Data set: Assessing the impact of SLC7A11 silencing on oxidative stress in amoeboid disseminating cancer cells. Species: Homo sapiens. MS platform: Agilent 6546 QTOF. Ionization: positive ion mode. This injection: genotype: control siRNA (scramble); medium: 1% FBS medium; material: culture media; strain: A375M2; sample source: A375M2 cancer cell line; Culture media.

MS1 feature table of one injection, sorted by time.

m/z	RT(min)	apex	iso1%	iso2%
813.378	10.16	1.5e4	49	-
239.137	10.16	1.4e4	-	-
509.003	10.16	1.3e4	-	-
176.065	10.16	1.3e4	-	-
193.132	10.16	9.0e3	-	-
941.106	10.16	8.2e3	-	-
124.074	10.16	7.8e3	-	-
730.291	10.16	7.6e3	-	-
211.456	10.16	7.2e3	-	-
336.119	10.16	7.1e3	-	-
290.194	10.16	6.1e3	-	-
251.101	10.16	5.4e3	-	-
290.136	10.16	5.3e3	-	-
650.113	10.16	5.1e3	-	-
190.178	10.17	1.6e4	-	-
822.812	10.17	7.5e3	74	-
142.158	10.17	7.1e3	-	-
804.837	10.17	5.4e3	-	-
444.083	10.17	5.2e3	-	-
274.105	10.19	1.7e4	-	-
490.172	10.19	1.5e4	-	-
814.829	10.19	1.5e4	99	-
803.839	10.19	1.4e4	64	-
795.049	10.19	1.3e4	35	31
811.014	10.19	1.1e4	-	-
823.311	10.19	7.9e3	-	-
1008.955	10.19	7.1e3	-	-
825.814	10.19	6.6e3	120	-
817.031	10.19	6.3e3	-	-
220.041	10.21	3.2e4	17	-
789.034	10.21	3.0e4	37	21
613.074	10.21	2.8e4	41	24
295.072	10.21	2.1e4	24	-
513.104	10.21	2.0e4	30	-
202.030	10.21	1.7e4	-	-
783.167	10.21	1.6e4	44	21
619.088	10.21	1.5e4	31	21
773.063	10.21	1.1e4	36	43
142.031	10.21	1.1e4	-	-
406.277	10.21	7.0e3	-	-
826.980	10.21	6.9e3	-	-
620.089	10.21	6.1e3	-	-
143.062	10.21	5.6e3	-	-
151.982	10.22	3.4e4	-	-
298.050	10.22	3.1e4	13	-
427.092	10.22	2.7e4	18	-
176.069	10.22	2.6e4	-	-
177.031	10.22	2.5e4	-	-
189.067	10.22	2.3e4	-	-
602.153	10.22	1.3e4	38	-
454.037	10.22	1.2e4	-	-
964.997	10.22	1.1e4	-	-
179.047	10.22	1.1e4	-	-
210.108	10.22	1.1e4	-	-
185.069	10.22	1.0e4	-	-
289.098	10.22	1.0e4	-	-
986.978	10.22	8.4e3	43	31
200.036	10.22	8.2e3	-	-
583.289	10.22	8.1e3	-	-
533.213	10.22	7.5e3	-	-
177.997	10.22	6.9e3	-	-
195.024	10.22	6.7e3	-	-
194.077	10.22	6.6e3	-	-
257.057	10.22	5.7e3	-	-
438.070	10.22	5.6e3	-	-
473.112	10.22	5.5e3	-	-
307.039	10.22	5.2e3	-	-
120.080	10.24	1.5e4	-	-
116.069	10.24	1.5e4	-	-
457.080	10.24	8.1e3	-	-
608.381	10.24	6.7e3	-	-
949.027	10.24	5.3e3	-	-
162.090	10.26	1.7e4	-	-
337.050	10.26	7.2e3	-	-
264.046	10.26	5.3e3	-	-
869.211	10.27	9.8e3	-	-
281.134	10.27	8.0e3	-	-
372.150	10.27	8.0e3	-	-
336.120	10.27	7.8e3	-	-
807.375	10.29	2.3e4	-	-
110.974	10.29	1.6e4	-	-
141.064	10.29	1.6e4	-	-
341.099	10.29	1.5e4	-	-
211.386	10.29	1.4e4	-	-
156.092	10.29	8.5e3	-	-
765.143	10.29	7.2e3	-	-
509.213	10.29	7.1e3	-	-
374.914	10.29	7.0e3	-	-
711.221	10.29	6.7e3	-	-
137.069	10.29	6.4e3	-	-
211.456	10.29	5.8e3	-	-
253.047	10.29	5.7e3	-	-
857.369	10.29	5.6e3	-	-
184.095	10.29	5.3e3	-	-
835.369	10.31	3.3e4	-	-
579.233	10.31	3.2e4	31	-
557.247	10.31	3.1e4	33	-
535.259	10.31	2.8e4	43	-
493.037	10.31	2.4e4	-	-
455.079	10.31	2.3e4	26	32
647.018	10.31	2.1e4	19	-
325.122	10.31	2.0e4	27	-
829.355	10.31	2.0e4	-	-
114.054	10.31	1.9e4	-	-
749.175	10.31	1.8e4	42	-
851.338	10.31	1.5e4	-	-
573.215	10.31	1.5e4	30	-
170.108	10.31	1.3e4	-	-
668.998	10.31	1.3e4	-	-
295.105	10.31	1.1e4	-	-
211.402	10.31	1.1e4	-	-
215.137	10.31	9.4e3	-	-
941.104	10.31	9.1e3	-	-
317.085	10.31	9.1e3	-	-
684.965	10.31	8.7e3	-	-
211.420	10.31	8.7e3	-	-
100.038	10.31	7.8e3	-	-
249.088	10.31	7.5e3	-	-
690.981	10.31	7.4e3	-	-
144.064	10.31	7.2e3	-	-
433.109	10.31	6.4e3	-	-
425.051	10.31	6.1e3	-	-
141.137	10.31	6.0e3	-	-
102.054	10.31	5.2e3	-	-
509.003	10.32	1.2e4	-	-
390.099	10.32	7.2e3	-	-
100.075	10.32	6.8e3	-	-
211.512	10.32	6.7e3	-	-
503.189	10.34	1.5e4	26	-
322.173	10.34	9.7e3	-	-
267.118	10.36	1.2e4	-	-
196.915	10.36	1.1e4	-	-
340.175	10.36	1.1e4	34	-
223.092	10.36	7.2e3	-	-
652.404	10.36	7.1e3	-	-
627.315	10.36	6.9e3	-	-
147.111	10.36	5.6e3	-	-
300.131	10.37	3.0e4	-	-
328.126	10.37	2.9e4	23	-
534.117	10.37	2.3e4	34	-
180.928	10.37	1.5e4	-	-
453.339	10.37	1.3e4	-	-
713.416	10.37	1.2e4	41	-
226.054	10.37	6.3e3	-	-
269.110	10.37	6.3e3	-	-
103.053	10.37	5.7e3	-	-
102.925	10.39	3.1e4	-	-
428.825	10.39	2.2e4	-	-
180.061	10.39	2.0e4	-	-
130.085	10.39	1.7e4	-	-
242.031	10.39	1.3e4	-	-
491.294	10.39	8.3e3	-	-
109.942	10.39	7.3e3	-	-
390.894	10.39	5.9e3	-	-
158.058	10.39	5.8e3	-	-
148.074	10.39	5.6e3	-	-
236.898	10.41	3.7e4	-	-
158.080	10.41	1.2e4	-	-
140.949	10.41	9.7e3	-	-
258.880	10.41	7.4e3	-	-
176.978	10.41	6.8e3	-	-
304.884	10.41	6.4e3	-	-
318.225	10.41	5.9e3	-	-
410.815	10.41	5.4e3	-	-
253.139	10.41	5.1e3	-	-
116.940	10.42	2.8e4	-	-
298.868	10.42	1.1e4	-	-
456.824	10.42	8.9e3	-	-
282.890	10.42	7.1e3	-	-
604.788	10.42	5.8e3	-	-
371.989	10.42	5.8e3	-	-
626.767	10.42	5.2e3	-	-
589.140	10.44	1.6e4	24	24
126.935	10.44	1.2e4	-	-
218.888	10.44	9.8e3	-	-
870.343	10.44	7.7e3	86	-
878.328	10.44	7.2e3	87	-
881.333	10.44	6.6e3	111	-
117.930	10.46	1.0e4	-	-
881.343	10.46	7.5e3	98	-
323.157	10.46	7.4e3	-	-
528.196	10.46	6.5e3	50	-
386.189	10.46	6.1e3	-	-
701.387	10.47	2.7e4	38	-
362.188	10.47	2.6e4	31	-
412.859	10.47	2.2e4	-	-
102.942	10.47	5.8e3	-	-
260.183	10.49	1.9e4	-	-
295.113	10.49	1.0e4	19	-
333.185	10.49	6.1e3	-	-
396.883	10.49	5.2e3	-	-
311.072	10.51	1.1e4	-	-
136.074	10.51	6.9e3	-	-
345.139	10.51	5.6e3	-	-
318.140	10.52	3.2e4	20	-
470.182	10.52	6.8e3	-	-
218.909	10.52	5.9e3	-	-
434.841	10.54	1.4e4	-	-
440.171	10.54	8.5e3	-	-
467.086	10.54	7.2e3	-	-
588.820	10.54	6.4e3	-	-
382.925	10.56	2.6e4	-	-
252.863	10.56	1.0e4	-	-
294.977	10.56	7.7e3	-	-
305.082	10.56	7.2e3	-	-
136.930	10.56	6.5e3	-	-
194.065	10.56	6.3e3	-	-
473.103	10.57	2.3e4	31	-
388.942	10.57	2.0e4	-	-
745.413	10.57	1.5e4	40	-
534.969	10.57	9.0e3	-	-
450.807	10.57	8.2e3	-	-
540.985	10.57	8.2e3	-	-
157.016	10.59	2.1e4	-	-
198.939	10.59	1.8e4	-	-
384.201	10.59	1.2e4	51	-
625.146	10.59	1.0e4	26	-
267.154	10.59	9.7e3	-	-
479.120	10.59	9.2e3	-	-
340.878	10.59	8.2e3	-	-
327.076	10.59	7.8e3	-	-
215.021	10.59	6.6e3	-	-
372.965	10.59	5.5e3	-	-
602.849	10.59	5.3e3	-	-
242.915	10.61	1.4e4	-	-
169.016	10.61	1.1e4	-	-
210.042	10.61	1.0e4	-	-
175.042	10.61	8.4e3	-	-
350.982	10.61	7.4e3	-	-
233.080	10.61	6.9e3	-	-
330.989	10.61	6.4e3	-	-
610.803	10.61	6.2e3	-	-
418.877	10.61	5.8e3	-	-
141.021	10.61	5.4e3	-	-
125.026	10.62	9.4e3	-	-
322.063	10.62	8.3e3	-	-
237.002	10.62	6.7e3	-	-
429.970	10.62	5.3e3	-	-
272.183	10.64	1.4e4	-	-
828.031	10.64	5.7e3	-	-
445.936	10.64	5.4e3	-	-
1064.029	10.64	5.1e3	-	-
816.631	10.66	3.3e4	-	-
232.026	10.66	1.8e4	-	-
238.043	10.66	1.7e4	-	-
1019.541	10.66	1.6e4	-	-
1031.031	10.66	1.5e4	71	-
481.171	10.66	1.5e4	33	-
1026.031	10.66	1.4e4	-	-
1030.775	10.66	1.4e4	71	-
820.825	10.66	1.3e4	-	-
1025.026	10.66	1.1e4	-	-
820.424	10.66	1.1e4	-	-
374.902	10.66	9.4e3	-	-
776.209	10.66	8.6e3	-	-
504.175	10.66	8.5e3	-	-
216.061	10.66	8.0e3	-	-
824.019	10.66	8.0e3	-	-
823.618	10.66	7.3e3	-	-
970.003	10.66	7.3e3	-	-
1029.525	10.66	7.3e3	65	-
798.614	10.66	6.6e3	-	-
1030.518	10.66	6.3e3	132	-
776.405	10.66	5.9e3	-	-
188.036	10.66	5.6e3	-	-
1029.770	10.66	5.5e3	-	-
687.011	10.66	5.4e3	-	-
824.216	10.66	5.3e3	-	-
384.069	10.66	5.2e3	-	-
1036.776	10.66	5.2e3	-	-
824.226	10.66	5.2e3	-	-
1019.784	10.67	2.8e4	111	-
1025.527	10.67	2.4e4	-	-
815.827	10.67	2.1e4	81	-
1019.532	10.67	1.9e4	186	-
1025.277	10.67	1.9e4	94	-
820.624	10.67	1.2e4	-	-
407.989	10.67	1.2e4	-	-
314.168	10.67	1.2e4	-	-
1036.520	10.67	9.7e3	-	-
798.823	10.67	9.5e3	-	-
998.271	10.67	9.3e3	-	-
821.026	10.67	8.5e3	-	-
823.822	10.67	8.4e3	-	-
798.623	10.67	8.2e3	-	-
799.020	10.67	8.2e3	-	-
1034.762	10.67	7.9e3	-	-
799.223	10.67	6.3e3	-	-
297.086	10.67	6.2e3	-	-
503.153	10.67	6.0e3	-	-
686.852	10.67	5.5e3	-	-
1069.272	10.67	5.5e3	97	-
384.149	10.67	5.2e3	-	-
1031.292	10.67	5.2e3	-	-
823.419	10.67	5.2e3	-	-
260.183	10.69	2.0e4	-	-
416.083	10.69	1.9e4	-	-
438.202	10.69	1.5e4	-	-
295.112	10.69	1.1e4	-	-
265.113	10.69	8.1e3	-	-
789.438	10.69	7.9e3	-	-
1035.025	10.69	7.0e3	-	-
213.085	10.69	5.7e3	-	-
353.154	10.69	5.7e3	-	-
1025.038	10.69	5.2e3	-	-
1056.794	10.71	1.4e4	64	-
336.150	10.71	1.3e4	-	-
184.041	10.71	1.1e4	-	-
293.143	10.71	1.1e4	-	-
202.051	10.71	8.0e3	-	-
1056.544	10.71	6.6e3	84	-
846.033	10.71	5.4e3	-	-
1029.275	10.71	5.3e3	101	-
1051.295	10.72	2.9e4	30	28
841.238	10.72	2.1e4	-	-
841.439	10.72	2.1e4	-	-
841.038	10.72	1.7e4	38	-
841.639	10.72	1.4e4	-	-
1050.795	10.72	1.1e4	-	-
386.134	10.72	1.0e4	-	-
1056.780	10.72	1.0e4	86	-
840.834	10.72	8.9e3	85	-
201.067	10.72	8.4e3	-	-
149.987	10.72	8.3e3	-	-
841.842	10.72	8.2e3	-	-
328.110	10.72	8.2e3	-	-
840.844	10.72	7.1e3	-	-
1061.029	10.72	6.1e3	-	-
132.101	10.72	5.8e3	-	-
1029.539	10.72	5.7e3	-	-
328.120	10.72	5.5e3	-	-
374.034	10.74	3.3e4	45	-
399.024	10.74	2.8e4	-	-
325.079	10.74	2.2e4	40	-
1051.043	10.74	2.1e4	139	-
1051.797	10.74	1.7e4	83	-
366.045	10.74	1.2e4	56	-
158.026	10.74	1.2e4	-	-
923.019	10.74	1.1e4	-	-
1056.537	10.74	1.1e4	90	-
744.931	10.74	1.1e4	-	-
929.036	10.74	9.4e3	-	-
394.011	10.74	8.7e3	-	-
775.058	10.74	8.7e3	53	-
168.055	10.74	8.0e3	-	-
209.532	10.74	7.7e3	-	-
271.072	10.74	7.4e3	-	-
144.064	10.74	6.8e3	-	-
268.044	10.74	6.5e3	-	-
823.833	10.74	5.3e3	-	-
141.101	10.76	3.3e4	-	-
633.178	10.76	2.7e4	38	-
181.063	10.76	1.9e4	-	-
197.058	10.76	1.9e4	-	-
553.002	10.76	1.7e4	30	-
141.067	10.76	1.7e4	-	-
731.094	10.76	1.7e4	50	21
502.103	10.76	1.6e4	59	-
245.093	10.76	1.5e4	25	-
753.076	10.76	1.4e4	57	-
114.054	10.76	1.3e4	-	-
747.061	10.76	1.2e4	38	-
255.078	10.76	1.2e4	-	-
226.076	10.76	1.2e4	-	-
170.108	10.76	1.2e4	-	-
611.200	10.76	1.1e4	-	-
244.085	10.76	1.0e4	-	-
1003.199	10.76	1.0e4	-	-
152.060	10.76	9.9e3	-	-
726.171	10.76	8.9e3	-	-
215.083	10.76	8.9e3	-	-
115.053	10.76	8.7e3	-	-
231.078	10.76	8.3e3	-	-
574.984	10.76	7.6e3	-	-
202.075	10.76	7.1e3	-	-
551.060	10.76	7.1e3	52	-
366.077	10.76	6.1e3	-	-
317.088	10.76	6.1e3	-	-
128.069	10.76	5.8e3	-	-
141.137	10.76	5.6e3	-	-
256.083	10.76	5.5e3	-	-
1062.278	10.76	5.4e3	-	-
907.045	10.76	5.4e3	-	-
211.456	10.76	5.2e3	-	-
272.079	10.76	5.2e3	-	-
143.080	10.77	3.6e4	-	-
649.147	10.77	2.8e4	38	15
295.094	10.77	2.7e4	23	-
296.158	10.77	2.5e4	21	-
158.116	10.77	2.3e4	-	-
825.109	10.77	2.3e4	41	18
551.234	10.77	2.1e4	32	-
535.259	10.77	1.4e4	37	-
374.167	10.77	1.1e4	-	-
110.974	10.77	1.1e4	-	-
905.286	10.77	1.0e4	58	-
727.195	10.77	9.9e3	-	-
251.100	10.77	9.3e3	-	-
842.436	10.77	8.9e3	-	-
358.071	10.77	8.8e3	-	-
